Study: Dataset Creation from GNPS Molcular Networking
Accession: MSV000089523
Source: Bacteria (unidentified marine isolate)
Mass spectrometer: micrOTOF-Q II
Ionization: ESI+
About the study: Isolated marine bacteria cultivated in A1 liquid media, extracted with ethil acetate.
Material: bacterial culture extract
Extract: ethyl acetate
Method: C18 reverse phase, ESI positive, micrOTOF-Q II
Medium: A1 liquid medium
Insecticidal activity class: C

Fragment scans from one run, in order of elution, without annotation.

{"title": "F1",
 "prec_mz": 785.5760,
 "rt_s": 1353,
 "mz": [785.5673, 751.6230, 643.2307, 626.4537, 625.4526, 443.2175, 426.3288, 425.3472, 402.2260, 401.2427, 371.1433, 369.1746, 363.2500, 362.2504, 361.2415, 336.9557, 326.3040, 315.1772, 240.0053, 201.1273, 102.0852, 100.0352],
 "i": [82, 10, 7, 39, 55, 8, 13, 18, 8, 18, 7, 7, 9, 26, 100, 9, 17, 7, 7, 8, 17, 25]}

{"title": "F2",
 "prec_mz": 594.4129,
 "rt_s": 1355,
 "mz": [592.4019, 591.3601, 575.3140, 562.3649, 534.4006, 523.3762, 477.2708, 444.3841, 385.2823, 365.2268, 339.0382, 335.2156, 323.2557, 317.1646, 316.1741, 299.0865, 249.2118, 135.1199, 130.0754, 107.0956, 99.0763, 95.0433],
 "i": [38, 100, 37, 40, 40, 43, 39, 44, 37, 36, 39, 36, 40, 42, 55, 41, 43, 43, 37, 45, 40, 36]}

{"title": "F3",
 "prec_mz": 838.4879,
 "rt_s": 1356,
 "mz": [838.4872, 597.3622, 595.3643, 509.3489, 479.2789, 477.2759, 464.2585, 456.0945, 454.2612, 438.2925, 414.2935, 410.1792, 396.2244, 395.2007, 381.2173, 377.1148, 363.1170, 319.1049, 312.1133, 310.1751, 300.2223, 278.0635],
 "i": [100, 9, 13, 8, 8, 8, 15, 8, 12, 9, 8, 9, 18, 8, 8, 8, 12, 8, 8, 9, 9, 8]}

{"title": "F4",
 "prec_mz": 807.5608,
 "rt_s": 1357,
 "mz": [807.5573, 764.5410, 603.4373, 580.9136, 567.3531, 566.3690, 565.3566, 494.4502, 466.3273, 447.2957, 431.2321, 406.1939, 393.1977, 382.2164, 381.1751, 371.2118, 366.2133, 365.2043, 338.0797, 323.1945, 316.1022, 265.1146],
 "i": [100, 7, 5, 4, 4, 5, 6, 4, 5, 4, 4, 5, 5, 9, 4, 5, 8, 15, 6, 5, 4, 4]}

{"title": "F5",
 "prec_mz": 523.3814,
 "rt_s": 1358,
 "mz": [521.4064, 521.1664, 521.0030, 489.3431, 476.1876, 473.3513, 459.4380, 457.3618, 456.1943, 455.3151, 437.3557, 423.3096, 416.1100, 405.1353, 300.0728, 289.0909, 288.0879, 273.0781, 271.0704, 270.0681, 154.0797, 109.0635],
 "i": [100, 38, 16, 12, 15, 33, 12, 12, 13, 12, 15, 12, 12, 23, 14, 53, 40, 17, 37, 18, 13, 15]}

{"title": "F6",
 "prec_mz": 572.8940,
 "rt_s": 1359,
 "mz": [571.3106, 555.2521, 554.4570, 553.4294, 547.3351, 518.4049, 480.2952, 473.3442, 441.2189, 409.1700, 400.0797, 349.1349, 314.0596, 313.9764, 284.1900, 274.2053, 256.1484, 154.0832, 110.0594, 107.1106, 105.0748, 98.9964],
 "i": [100, 73, 57, 60, 92, 65, 48, 43, 55, 50, 42, 46, 49, 46, 45, 45, 45, 78, 47, 50, 49, 47]}

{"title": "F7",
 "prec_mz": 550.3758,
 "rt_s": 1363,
 "mz": [548.3517, 547.3759, 503.4357, 503.2806, 499.2800, 495.2831, 491.2692, 473.5391, 452.3704, 433.1492, 399.1337, 373.2327, 363.2932, 357.2722, 357.1376, 343.1372, 338.1181, 315.0474, 311.2401, 295.1088, 270.0348, 230.0323],
 "i": [100, 35, 23, 42, 23, 21, 36, 33, 36, 26, 23, 25, 26, 26, 27, 24, 20, 27, 25, 24, 22, 22]}

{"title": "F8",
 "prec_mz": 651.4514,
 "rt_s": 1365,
 "mz": [649.3655, 648.6548, 605.4370, 567.2963, 540.1144, 534.3727, 533.3809, 453.9804, 405.9599, 405.2211, 394.2880, 370.1017, 345.0200, 311.0152, 309.2596, 309.1720, 308.2664, 307.2608, 295.6836, 133.0877, 121.0943, 107.1006],
 "i": [14, 10, 7, 7, 8, 11, 21, 7, 6, 6, 8, 7, 7, 6, 7, 7, 21, 100, 9, 11, 6, 7]}

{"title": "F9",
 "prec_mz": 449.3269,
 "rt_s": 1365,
 "mz": [449.3236, 447.3091, 430.3418, 415.2419, 414.3274, 413.3394, 412.3435, 411.2503, 399.3194, 395.2961, 381.3138, 367.3516, 350.2421, 318.2779, 317.2396, 309.1654, 297.2397, 283.0883, 133.0984, 130.0608, 119.0927, 95.0853],
 "i": [100, 41, 14, 13, 14, 22, 34, 10, 25, 32, 53, 10, 10, 11, 9, 10, 10, 11, 11, 9, 14, 11]}

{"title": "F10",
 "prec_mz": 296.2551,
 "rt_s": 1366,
 "mz": [279.2371, 278.9681, 278.0170, 254.9725, 194.8132, 123.1148, 122.0754, 117.9600, 107.0890, 105.0691, 97.0642, 94.0657, 92.0527, 89.0065],
 "i": [71, 12, 15, 37, 40, 45, 46, 100, 47, 38, 37, 27, 43, 5]}

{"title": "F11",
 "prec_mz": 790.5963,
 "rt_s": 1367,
 "mz": [790.5893, 775.5576, 774.2971, 760.7310, 582.5502, 534.3338, 533.3759, 487.3824, 474.2517, 450.1785, 421.2669, 411.3739, 362.0446, 359.2740, 339.1704, 320.1250, 291.2285, 279.1748, 267.1345, 111.0778, 101.0553, 96.0853],
 "i": [100, 41, 21, 22, 19, 21, 21, 20, 19, 22, 21, 22, 19, 19, 19, 19, 23, 23, 19, 21, 25, 23]}

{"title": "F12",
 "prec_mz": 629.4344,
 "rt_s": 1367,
 "mz": [627.3586, 614.4275, 599.3889, 596.3545, 595.2692, 594.3701, 577.4443, 531.4695, 439.3357, 405.3016, 382.1728, 364.1526, 349.2493, 333.2736, 325.2684, 314.1005, 308.2671, 307.2619, 298.1480, 289.2593, 283.1752, 91.0463],
 "i": [7, 9, 9, 6, 9, 6, 11, 16, 6, 8, 7, 7, 6, 9, 8, 6, 24, 100, 6, 7, 9, 11]}

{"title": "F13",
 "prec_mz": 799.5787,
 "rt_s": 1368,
 "mz": [764.5158, 746.5335, 726.4434, 533.2570, 494.1926, 448.1345, 441.4487, 413.2860, 408.2594, 395.2149, 374.2745, 373.2707, 365.1121, 356.2699, 355.2654, 318.7079, 316.1102, 292.0531, 109.1114, 107.0796, 105.0621, 95.0766],
 "i": [21, 49, 22, 17, 16, 23, 16, 15, 17, 17, 55, 100, 17, 37, 82, 15, 54, 16, 17, 23, 27, 31]}

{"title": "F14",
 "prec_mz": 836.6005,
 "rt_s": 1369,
 "mz": [750.5292, 727.2559, 688.3225, 680.3839, 633.4271, 596.3603, 583.3089, 569.2918, 537.3179, 525.0524, 509.2714, 499.3379, 498.2169, 467.3760, 435.2540, 433.0835, 425.2417, 360.1840, 359.2317, 337.1996, 295.1711, 278.2797],
 "i": [50, 50, 48, 56, 49, 63, 48, 56, 49, 47, 57, 52, 51, 62, 100, 47, 50, 52, 64, 51, 56, 49]}

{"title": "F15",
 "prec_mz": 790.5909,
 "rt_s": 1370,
 "mz": [790.5830, 775.5421, 774.5573, 774.4272, 773.5489, 632.0349, 564.1804, 547.2380, 543.3862, 495.3152, 440.1385, 408.3358, 399.1844, 358.2926, 348.7480, 335.2270, 304.1217, 291.2195, 280.1445, 268.0902, 133.0822, 117.0921],
 "i": [100, 19, 14, 10, 16, 8, 8, 8, 8, 10, 10, 8, 9, 8, 9, 8, 10, 14, 8, 8, 8, 17]}

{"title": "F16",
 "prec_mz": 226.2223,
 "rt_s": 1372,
 "mz": [169.0743, 149.1289, 142.9482, 131.0813, 125.0886, 116.9523, 115.0951, 113.0326, 111.0725, 109.0463, 107.0840, 106.0693, 105.0504, 100.1136, 97.0817, 95.0787, 93.0626],
 "i": [42, 46, 11, 33, 53, 32, 41, 36, 37, 24, 100, 49, 22, 49, 44, 43, 26]}

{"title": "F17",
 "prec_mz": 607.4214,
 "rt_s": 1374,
 "mz": [605.3545, 591.3176, 569.2897, 560.3165, 550.3176, 549.3593, 537.1553, 533.3815, 485.2937, 476.3736, 475.3915, 460.2960, 361.2385, 351.2978, 337.2375, 335.2210, 324.1622, 309.2603, 307.2589, 121.0992, 105.0739, 101.0589],
 "i": [16, 13, 21, 24, 10, 11, 10, 51, 16, 13, 18, 12, 12, 9, 10, 11, 11, 14, 100, 12, 12, 15]}

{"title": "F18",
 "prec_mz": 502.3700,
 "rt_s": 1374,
 "mz": [450.3250, 449.3222, 433.3299, 432.3246, 431.3151, 414.3043, 413.3014, 396.3011, 395.2935, 377.2786, 363.2518, 345.2479, 327.2318, 321.1964, 315.2302, 123.0779, 121.1017, 119.0844, 109.0918, 105.0678, 95.0827, 91.0507],
 "i": [28, 100, 8, 25, 98, 20, 79, 5, 28, 11, 8, 8, 9, 5, 11, 9, 6, 6, 9, 13, 6, 9]}

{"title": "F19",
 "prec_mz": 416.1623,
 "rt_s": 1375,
 "mz": [414.3643, 398.2900, 384.1541, 381.3109, 380.2621, 379.2878, 365.2997, 364.2692, 361.2701, 348.1992, 339.0269, 316.1700, 305.2155, 302.1027, 296.1292, 284.0872, 283.2765, 282.0991, 281.0924, 271.1560, 128.0612, 123.0734],
 "i": [6, 11, 7, 7, 6, 6, 11, 6, 8, 7, 6, 7, 6, 47, 6, 8, 7, 40, 100, 6, 7, 6]}

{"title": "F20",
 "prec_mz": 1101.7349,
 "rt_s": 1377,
 "mz": [1101.7362, 594.3392, 593.3372, 592.3408, 591.3378, 536.3929, 535.3852, 534.3827, 533.3806],
 "i": [5, 4, 17, 15, 44, 1, 8, 37, 100]}

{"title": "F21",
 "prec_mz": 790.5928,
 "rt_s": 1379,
 "mz": [790.5845, 775.5432, 774.5512, 773.5612, 758.3877, 683.2673, 646.4698, 635.3814, 478.3280, 467.3563, 440.2417, 429.3069, 429.2333, 418.1555, 407.2963, 349.2497, 318.2758, 292.2169, 291.2121, 123.1135, 117.0893, 115.0687],
 "i": [100, 11, 11, 12, 3, 4, 3, 3, 3, 4, 3, 5, 5, 3, 7, 8, 3, 3, 15, 3, 14, 4]}

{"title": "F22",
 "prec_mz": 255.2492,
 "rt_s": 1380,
 "mz": [156.1379, 143.0877, 131.1656, 130.1568, 128.0498, 123.1268, 104.0478],
 "i": [8, 11, 27, 100, 11, 7, 8]}

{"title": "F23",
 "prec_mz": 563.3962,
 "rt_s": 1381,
 "mz": [561.3670, 544.2416, 507.3252, 503.2952, 441.2536, 398.2643, 367.0869, 353.2031, 349.2730, 317.1802, 309.1845, 308.2676, 307.2615, 291.2560, 282.2831, 279.1480, 273.0221, 271.1472, 130.1546, 130.0509, 113.0579, 109.0966],
 "i": [20, 8, 14, 8, 17, 8, 8, 9, 8, 8, 11, 14, 100, 8, 8, 10, 7, 7, 8, 12, 8, 7]}

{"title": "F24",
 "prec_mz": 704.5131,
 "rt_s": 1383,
 "mz": [704.5076, 702.4784, 701.5137, 695.0529, 689.3197, 687.4828, 687.2628, 547.3208, 535.3757, 529.2302, 467.3692, 457.1887, 442.3190, 407.3324, 384.0045, 336.1136, 333.1856, 310.2180, 307.2595, 298.1372, 270.0273, 133.0813],
 "i": [100, 8, 5, 5, 7, 29, 5, 11, 5, 7, 5, 5, 5, 7, 5, 5, 7, 5, 8, 6, 6, 8]}

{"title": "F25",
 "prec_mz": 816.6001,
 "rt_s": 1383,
 "mz": [801.6036, 800.6006, 764.5367, 763.5923, 746.3983, 653.1984, 596.3493, 571.2831, 570.2646, 507.1805, 478.2451, 476.0500, 470.7451, 461.3331, 433.2267, 399.1729, 373.2848, 359.2050, 356.2599, 355.2719, 110.0985, 105.0667],
 "i": [17, 21, 16, 27, 12, 15, 13, 23, 14, 12, 16, 17, 12, 13, 25, 12, 15, 14, 100, 76, 12, 12]}

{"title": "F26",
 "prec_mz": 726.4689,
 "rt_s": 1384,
 "mz": [533.3990, 525.3209, 504.8739, 474.7615, 470.1007, 454.3025, 402.3396, 384.3264, 383.3258, 366.3151, 365.3150, 338.2257, 329.1068, 321.7358, 316.1083, 309.1174, 270.0261, 264.1711, 141.1113, 130.0354, 100.0780, 91.0493],
 "i": [10, 8, 7, 10, 7, 7, 9, 41, 100, 8, 10, 7, 8, 8, 7, 11, 7, 7, 7, 17, 11, 8]}

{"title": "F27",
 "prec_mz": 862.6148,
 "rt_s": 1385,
 "mz": [846.3664, 807.4479, 731.4147, 719.3442, 667.2801, 645.3414, 622.2806, 618.1161, 610.4117, 553.1126, 548.3769, 450.3579, 439.4678, 439.2969, 432.7757, 356.0458, 333.1989, 327.1047, 313.2496, 312.2654, 305.9864, 263.1074],
 "i": [70, 80, 100, 64, 64, 64, 88, 68, 68, 82, 68, 64, 71, 64, 70, 98, 96, 64, 79, 71, 66, 77]}

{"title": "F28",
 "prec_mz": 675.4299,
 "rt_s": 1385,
 "mz": [662.4274, 661.4601, 567.1570, 445.2607, 430.3233, 419.2722, 395.2806, 380.2719, 375.2250, 373.2162, 367.1949, 352.1990, 347.7115, 313.1724, 307.2586, 298.1628, 270.0291, 147.0741, 111.0264, 106.0755, 105.0686, 91.0466],
 "i": [4, 5, 4, 4, 4, 5, 4, 4, 4, 7, 7, 4, 4, 5, 9, 4, 7, 4, 6, 10, 100, 5]}

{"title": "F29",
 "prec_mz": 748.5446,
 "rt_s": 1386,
 "mz": [732.5187, 731.5095, 591.3414, 503.2413, 501.2915, 498.3103, 459.1211, 441.2422, 440.1872, 425.1727, 381.2460, 377.1994, 368.3497, 366.2069, 365.2623, 357.2656, 322.2527, 321.2049, 310.0987, 283.1739, 269.9955, 133.0894],
 "i": [100, 69, 28, 22, 34, 21, 20, 31, 21, 23, 22, 21, 27, 22, 21, 34, 38, 23, 20, 26, 20, 22]}

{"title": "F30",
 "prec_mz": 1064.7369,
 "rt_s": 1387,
 "mz": [793.4377, 750.2888, 690.3860, 637.0837, 601.3825, 590.1147, 577.3196, 569.4044, 566.7336, 551.3765, 550.3773, 515.9932, 478.1087, 414.9978, 413.2831, 406.3110, 402.1534, 396.2338, 367.3165, 342.8755, 307.2564, 270.0247],
 "i": [31, 30, 31, 29, 30, 34, 29, 33, 29, 59, 31, 30, 32, 29, 38, 32, 31, 33, 39, 39, 100, 54]}

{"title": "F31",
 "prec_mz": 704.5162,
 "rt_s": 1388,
 "mz": [704.5079, 702.3924, 701.2553, 688.4937, 687.4949, 669.3214, 633.3639, 547.3345, 423.2752, 412.2912, 397.2515, 387.2364, 384.2489, 379.2570, 338.2302, 327.1945, 317.2659, 310.2282, 309.2027, 294.3388, 267.1797, 264.2880],
 "i": [100, 3, 4, 21, 34, 3, 3, 11, 3, 3, 4, 4, 4, 3, 5, 4, 3, 3, 5, 3, 3, 3]}

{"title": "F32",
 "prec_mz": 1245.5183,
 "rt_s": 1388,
 "mz": [1245.5110, 1243.5782, 1242.5599, 1241.6027, 1141.4836, 1095.0366, 1055.4060, 989.4092, 987.4228, 902.3872, 901.3634, 883.3321, 815.3316, 798.3196, 797.3124, 729.3170, 711.2835, 625.2499, 520.2701, 454.1798, 367.1344, 155.0771],
 "i": [100, 2, 3, 3, 2, 2, 2, 2, 2, 2, 3, 5, 3, 3, 3, 2, 5, 3, 2, 2, 3, 2]}

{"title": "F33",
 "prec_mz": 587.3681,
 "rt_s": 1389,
 "mz": [571.2968, 570.2111, 567.3389, 527.2961, 527.1188, 489.2878, 451.2883, 415.2915, 384.2870, 374.1982, 373.2288, 324.7291, 321.1786, 271.0363, 267.0870, 247.0133, 121.0609, 117.1161, 106.0703, 105.0675, 103.0518, 76.8876],
 "i": [9, 8, 8, 8, 8, 8, 8, 8, 7, 8, 8, 9, 7, 11, 8, 10, 9, 8, 24, 100, 7, 8]}

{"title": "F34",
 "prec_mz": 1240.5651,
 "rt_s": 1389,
 "mz": [1240.5524, 1231.2190, 931.0781, 930.2444, 797.3388, 712.2660, 709.0839, 646.2629, 625.2534, 557.2277, 542.1594, 541.4686, 523.2173, 507.3374, 471.1845, 431.1707, 363.1881, 345.1505, 337.2266, 327.1429, 259.1407, 155.0688],
 "i": [100, 5, 6, 6, 8, 5, 8, 6, 7, 7, 7, 6, 7, 7, 8, 11, 7, 18, 5, 12, 6, 23]}

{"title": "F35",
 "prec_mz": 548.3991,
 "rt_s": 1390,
 "mz": [546.3540, 515.1748, 482.1321, 468.3683, 395.2353, 362.1093, 354.1965, 353.2165, 339.0877, 337.2137, 329.1974, 326.0789, 314.0421, 307.1561, 302.0886, 297.0724, 289.9457, 177.1298, 158.0738, 113.0528, 109.0974, 107.0801],
 "i": [70, 89, 56, 69, 55, 70, 56, 62, 61, 54, 54, 60, 56, 64, 57, 61, 53, 64, 68, 84, 100, 91]}

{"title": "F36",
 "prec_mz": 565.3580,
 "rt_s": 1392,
 "mz": [565.3603, 563.5228, 563.3357, 563.1649, 472.3190, 469.2984, 444.2590, 427.2535, 373.2162, 363.6552, 344.1915, 313.1723, 293.1634, 276.1283, 272.0395, 133.0776, 121.0684, 114.0612, 109.1004, 106.0686, 105.0698, 95.0841],
 "i": [21, 10, 24, 9, 8, 11, 8, 8, 24, 8, 8, 11, 11, 8, 9, 13, 16, 8, 8, 29, 100, 9]}

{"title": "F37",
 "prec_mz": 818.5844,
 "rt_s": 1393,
 "mz": [818.5798, 797.1866, 783.4352, 755.0887, 573.3701, 549.3501, 473.2123, 470.3311, 467.3666, 465.3110, 419.2729, 395.0888, 370.2092, 343.1147, 341.2085, 339.1428, 324.1389, 278.0703, 277.1981, 267.1614, 195.0797, 137.0479],
 "i": [100, 31, 31, 31, 33, 29, 30, 43, 32, 29, 34, 42, 34, 31, 29, 34, 29, 33, 29, 30, 36, 29]}

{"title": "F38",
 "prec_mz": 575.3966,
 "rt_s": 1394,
 "mz": [575.3898, 573.4362, 572.4335, 557.4249, 556.4083, 539.3249, 516.3597, 515.3754, 457.0600, 454.4254, 417.2497, 416.1270, 415.2491, 412.1588, 399.1768, 385.2348, 381.2470, 368.2343, 327.1962, 311.2051, 136.0843, 117.0873],
 "i": [100, 3, 4, 4, 4, 5, 3, 14, 2, 2, 3, 2, 10, 2, 3, 2, 3, 2, 5, 2, 2, 4]}

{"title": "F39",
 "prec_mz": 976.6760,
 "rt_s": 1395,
 "mz": [976.6879, 865.1266, 707.1613, 616.1377, 608.3940, 547.3469, 544.1659, 529.3046, 519.3883, 501.2521, 495.3235, 468.3684, 453.2784, 362.7777, 351.2823, 345.2315, 341.1018, 326.2894, 307.2532, 300.0552, 270.0317, 117.1074],
 "i": [41, 28, 31, 29, 29, 69, 30, 38, 28, 53, 28, 46, 27, 32, 41, 34, 26, 28, 62, 26, 100, 30]}

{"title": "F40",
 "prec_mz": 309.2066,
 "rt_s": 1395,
 "mz": [307.2387, 301.8434, 293.3610, 293.1354, 292.7031, 292.0329, 291.2272, 281.9160, 281.7890, 280.9900, 274.2336, 273.2325, 272.9668, 272.8297, 265.2639, 148.9706, 115.9624, 109.1220, 95.0797],
 "i": [26, 5, 36, 22, 11, 6, 100, 10, 7, 22, 11, 18, 7, 11, 8, 6, 17, 23, 60]}

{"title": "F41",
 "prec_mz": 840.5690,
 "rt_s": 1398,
 "mz": [840.5686, 835.2062, 825.4969, 824.5354, 796.5305, 628.2289, 621.2591, 618.3749, 527.3000, 502.2723, 473.3330, 454.1034, 448.2468, 437.1912, 409.4401, 394.2545, 391.2454, 383.2258, 330.1065, 313.2660, 277.0594, 103.0555],
 "i": [100, 30, 35, 33, 31, 30, 39, 30, 30, 38, 46, 35, 45, 33, 32, 38, 34, 33, 36, 33, 32, 30]}

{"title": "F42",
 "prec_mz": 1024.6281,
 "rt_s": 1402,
 "mz": [1024.6144, 1008.5975, 792.4575, 733.1128, 686.0207, 605.4398, 580.3364, 535.6205, 519.2179, 514.5253, 449.1078, 443.2523, 440.2856, 413.2475, 391.3145, 265.7207, 149.1037, 147.0906, 133.0796, 115.0762, 105.0656, 89.0539],
 "i": [100, 7, 6, 7, 8, 6, 6, 6, 6, 8, 7, 7, 6, 6, 6, 6, 6, 6, 10, 6, 56, 7]}

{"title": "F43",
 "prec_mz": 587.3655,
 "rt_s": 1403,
 "mz": [585.3766, 570.3818, 569.3777, 549.3216, 533.3481, 523.3839, 471.3349, 451.1672, 415.2451, 401.2305, 375.2202, 353.2960, 307.2601, 271.0334, 270.1217, 270.0268, 133.0881, 117.0884, 106.0757, 105.0693, 104.0599, 103.0523],
 "i": [5, 5, 9, 3, 3, 3, 3, 3, 3, 4, 3, 5, 3, 4, 5, 14, 4, 3, 11, 100, 4, 6]}

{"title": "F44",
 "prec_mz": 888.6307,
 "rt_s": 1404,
 "mz": [838.5272, 609.3294, 542.1785, 534.1661, 502.2596, 495.3236, 487.3120, 441.2739, 425.2497, 413.3319, 373.0857, 325.2246, 324.2758, 315.2014, 313.1004, 309.2687, 307.3003, 299.2719, 294.2573, 282.1895, 119.0906, 110.1056],
 "i": [65, 72, 87, 69, 72, 65, 87, 80, 74, 93, 63, 67, 70, 83, 93, 89, 69, 69, 78, 72, 100, 67]}

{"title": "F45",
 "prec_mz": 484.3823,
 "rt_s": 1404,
 "mz": [482.3787, 482.2780, 467.3601, 466.3500, 422.4379, 413.3328, 411.2788, 405.2828, 399.1935, 387.2522, 376.3224, 369.1559, 328.2043, 327.2029, 309.1870, 283.1717, 277.2044, 265.1967, 159.1195, 150.0322, 133.0907, 110.0589],
 "i": [9, 11, 24, 10, 6, 7, 11, 7, 6, 7, 6, 6, 20, 100, 6, 9, 7, 8, 7, 7, 7, 16]}

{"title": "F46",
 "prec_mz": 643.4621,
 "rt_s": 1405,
 "mz": [643.4661, 641.5220, 582.6256, 560.4681, 526.2603, 495.8025, 459.2759, 429.2509, 427.3395, 426.3353, 425.3403, 403.0153, 363.2092, 361.1145, 352.2323, 351.2797, 338.2592, 327.1859, 279.7205, 270.1029, 253.0144, 102.0845],
 "i": [10, 8, 7, 8, 8, 8, 8, 8, 13, 37, 100, 7, 8, 7, 11, 19, 8, 8, 8, 7, 7, 13]}

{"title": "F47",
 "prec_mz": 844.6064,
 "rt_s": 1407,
 "mz": [844.5939, 828.5840, 811.5851, 725.4919, 610.6437, 599.2354, 576.3475, 427.3203, 408.3752, 400.2914, 393.2908, 367.2593, 337.1155, 324.0706, 309.2826, 308.2564, 307.2631, 288.1321, 123.1210, 115.0533, 109.0884, 108.0893],
 "i": [83, 36, 34, 29, 44, 28, 37, 38, 34, 28, 42, 30, 42, 32, 28, 36, 100, 30, 32, 28, 33, 30]}

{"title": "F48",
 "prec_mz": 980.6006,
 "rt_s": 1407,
 "mz": [980.5969, 963.5673, 726.4193, 651.2557, 635.1498, 554.2468, 549.2589, 536.3990, 506.1275, 503.0798, 460.0429, 459.2748, 444.3293, 443.3150, 427.1408, 407.9296, 361.1506, 327.1987, 286.1345, 115.0686, 105.0732, 103.0533],
 "i": [100, 48, 34, 49, 32, 42, 36, 32, 33, 36, 40, 32, 35, 37, 36, 40, 34, 32, 36, 45, 60, 33]}

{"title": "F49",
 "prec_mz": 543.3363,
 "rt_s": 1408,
 "mz": [541.3095, 527.4881, 525.3611, 505.3473, 487.3251, 473.3850, 426.0988, 370.3495, 353.2105, 327.1953, 313.2039, 308.2617, 307.2567, 299.1689, 292.0561, 270.0262, 269.1507, 134.0991, 133.0825, 106.0703, 105.0679, 103.0418],
 "i": [4, 3, 8, 4, 3, 4, 3, 3, 3, 7, 5, 5, 6, 3, 5, 8, 5, 2, 4, 23, 100, 14]}

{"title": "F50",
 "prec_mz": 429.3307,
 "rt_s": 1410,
 "mz": [427.2838, 412.3141, 411.3186, 410.2342, 339.3789, 339.2679, 329.3179, 318.1248, 311.2857, 311.1965, 285.1874, 127.0712, 124.0710, 123.0394, 119.0775, 115.1132, 107.0787, 105.0690, 103.0550, 102.0885, 100.0747, 96.0785],
 "i": [22, 12, 37, 8, 8, 9, 17, 8, 8, 9, 9, 8, 9, 11, 9, 8, 8, 9, 17, 100, 8, 8]}

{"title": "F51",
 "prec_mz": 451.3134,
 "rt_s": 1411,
 "mz": [451.3159, 449.3383, 433.2818, 417.2178, 415.2016, 399.4009, 397.3107, 381.3221, 364.2948, 363.2971, 355.2884, 352.3038, 351.2980, 351.1040, 313.2510, 307.9818, 279.2152, 253.1510, 134.1039, 120.0848, 119.0967, 105.0673],
 "i": [100, 7, 4, 4, 4, 6, 6, 10, 4, 8, 4, 7, 23, 4, 7, 4, 4, 4, 4, 4, 5, 4]}

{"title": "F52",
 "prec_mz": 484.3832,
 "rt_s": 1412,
 "mz": [484.3782, 469.3633, 468.3574, 467.3571, 451.2513, 423.3357, 379.3080, 335.2695, 329.2058, 328.2056, 327.2014, 317.2616, 307.2020, 283.1816, 277.2034, 273.2449, 256.0886, 177.1176, 134.0820, 133.0791, 119.0775, 89.0536],
 "i": [14, 5, 33, 100, 3, 4, 3, 4, 5, 10, 52, 4, 3, 5, 3, 9, 3, 7, 4, 25, 3, 3]}

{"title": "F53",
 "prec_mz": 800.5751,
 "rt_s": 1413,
 "mz": [800.5787, 784.5663, 783.5485, 766.5404, 765.5162, 502.4136, 441.2583, 376.3177, 374.2759, 373.2682, 367.1362, 356.2604, 326.2779, 324.2457, 308.2688, 307.2624, 289.1654, 277.1544, 265.0984, 255.1747, 189.1564, 109.1127],
 "i": [100, 17, 24, 35, 53, 10, 11, 10, 11, 30, 11, 20, 23, 10, 14, 63, 10, 10, 11, 10, 9, 9]}

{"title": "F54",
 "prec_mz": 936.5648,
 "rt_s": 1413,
 "mz": [670.3705, 633.1042, 614.3475, 577.3033, 535.4017, 534.4142, 531.2764, 482.2648, 464.2272, 456.2828, 443.1670, 440.1342, 418.2374, 383.1566, 362.2786, 343.1271, 322.0472, 311.0479, 288.0382, 198.9621, 129.0805, 103.0513],
 "i": [66, 72, 79, 64, 75, 91, 85, 89, 75, 72, 72, 66, 100, 72, 75, 77, 81, 79, 60, 70, 72, 81]}

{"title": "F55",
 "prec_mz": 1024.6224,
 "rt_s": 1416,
 "mz": [1024.6188, 1009.6046, 1008.5679, 1007.5765, 937.3901, 846.7280, 842.3977, 578.4222, 542.1589, 515.2506, 472.3191, 373.1998, 371.1460, 329.1908, 311.1725, 269.1547, 149.0983, 134.0879, 133.0865, 121.0644, 119.0868, 105.0691],
 "i": [100, 3, 8, 8, 2, 3, 2, 3, 5, 5, 4, 3, 3, 2, 2, 6, 4, 5, 10, 5, 3, 53]}

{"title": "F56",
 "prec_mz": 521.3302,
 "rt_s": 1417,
 "mz": [519.3890, 404.1333, 397.2488, 357.2032, 331.2467, 330.1326, 313.1492, 309.1772, 301.1592, 300.0818, 289.0820, 288.0864, 271.0776, 270.0746, 269.1490, 133.0782, 121.0646, 117.0812, 110.0575, 106.0681, 105.0693, 103.0491],
 "i": [8, 9, 3, 3, 3, 4, 3, 2, 3, 3, 5, 27, 3, 20, 7, 3, 7, 2, 2, 5, 100, 6]}

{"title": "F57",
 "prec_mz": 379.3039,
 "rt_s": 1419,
 "mz": [377.2617, 361.2711, 351.2426, 347.0475, 345.2317, 339.1904, 319.2739, 319.1252, 317.2432, 310.2004, 302.2132, 299.2512, 297.1507, 289.1041, 281.2383, 252.0972, 189.1609, 137.0416, 126.1065, 102.0854, 97.0894, 93.0717],
 "i": [100, 63, 48, 78, 48, 77, 63, 57, 65, 78, 92, 77, 65, 80, 52, 45, 60, 57, 53, 57, 68, 75]}

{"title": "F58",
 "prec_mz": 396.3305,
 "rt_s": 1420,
 "mz": [396.3251, 394.2899, 380.3057, 379.3059, 352.0131, 338.1558, 337.2960, 335.2858, 335.1498, 291.2651, 273.2461, 266.0832, 134.0956, 133.0861, 122.0974, 117.0961, 107.0893, 103.0727, 102.0532, 97.0022, 93.0674, 90.0566],
 "i": [6, 5, 16, 100, 2, 3, 2, 3, 2, 4, 5, 2, 3, 13, 2, 3, 2, 2, 3, 3, 4, 3]}

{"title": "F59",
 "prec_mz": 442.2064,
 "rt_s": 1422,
 "mz": [442.2056, 440.4107, 424.3275, 423.3278, 405.3118, 399.1959, 362.2160, 331.1808, 324.0730, 321.1794, 320.1674, 306.1546, 292.1382, 284.1876, 283.1707, 278.1199, 264.1030, 194.0417, 182.0251, 177.0191, 133.0824, 102.0915],
 "i": [100, 1, 1, 5, 1, 1, 1, 1, 1, 1, 2, 1, 1, 1, 5, 1, 1, 1, 1, 1, 1, 1]}

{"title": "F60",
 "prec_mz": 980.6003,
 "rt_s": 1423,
 "mz": [980.5952, 978.7539, 963.6188, 787.2452, 778.5768, 753.1846, 735.2318, 622.4415, 574.3408, 506.2328, 466.5614, 374.2065, 344.1327, 327.2170, 270.0224, 267.1671, 204.9633, 113.0644, 106.0644, 105.0693, 103.0495, 95.0589],
 "i": [78, 12, 19, 10, 12, 15, 12, 11, 11, 11, 11, 11, 14, 11, 16, 11, 14, 14, 16, 100, 11, 15]}

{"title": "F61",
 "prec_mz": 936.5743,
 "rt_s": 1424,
 "mz": [923.5579, 921.5224, 920.5476, 539.2465, 497.2442, 488.3151, 485.3933, 480.2652, 474.2623, 471.1810, 466.2932, 432.2509, 409.1561, 347.2592, 338.1255, 334.1067, 333.1749, 270.1559, 161.0710, 121.0503, 106.0908, 105.0753],
 "i": [24, 47, 40, 38, 20, 27, 20, 24, 31, 22, 29, 20, 21, 25, 24, 21, 21, 21, 29, 27, 26, 100]}

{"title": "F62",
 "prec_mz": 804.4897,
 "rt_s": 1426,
 "mz": [804.4940, 789.4759, 788.4594, 787.4603, 712.9671, 663.4404, 442.2473, 436.3157, 417.2414, 405.2517, 398.2578, 373.1871, 338.1746, 326.8915, 317.7026, 268.1630, 147.0831, 121.0591, 117.0963, 106.0708, 105.0678, 103.0567],
 "i": [100, 17, 78, 30, 9, 8, 7, 7, 11, 6, 7, 7, 7, 6, 6, 7, 10, 20, 6, 10, 67, 8]}

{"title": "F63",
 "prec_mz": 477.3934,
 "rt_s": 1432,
 "mz": [477.4001, 475.3266, 461.2934, 460.2305, 451.2891, 444.2552, 430.3364, 429.1892, 422.3330, 406.8712, 388.0449, 343.2100, 303.2265, 284.1230, 281.1891, 279.1715, 278.2091, 277.1909, 139.0911, 128.0815, 111.0396, 95.0847],
 "i": [90, 72, 57, 70, 87, 60, 66, 58, 61, 54, 59, 56, 77, 51, 59, 56, 58, 69, 54, 49, 51, 100]}
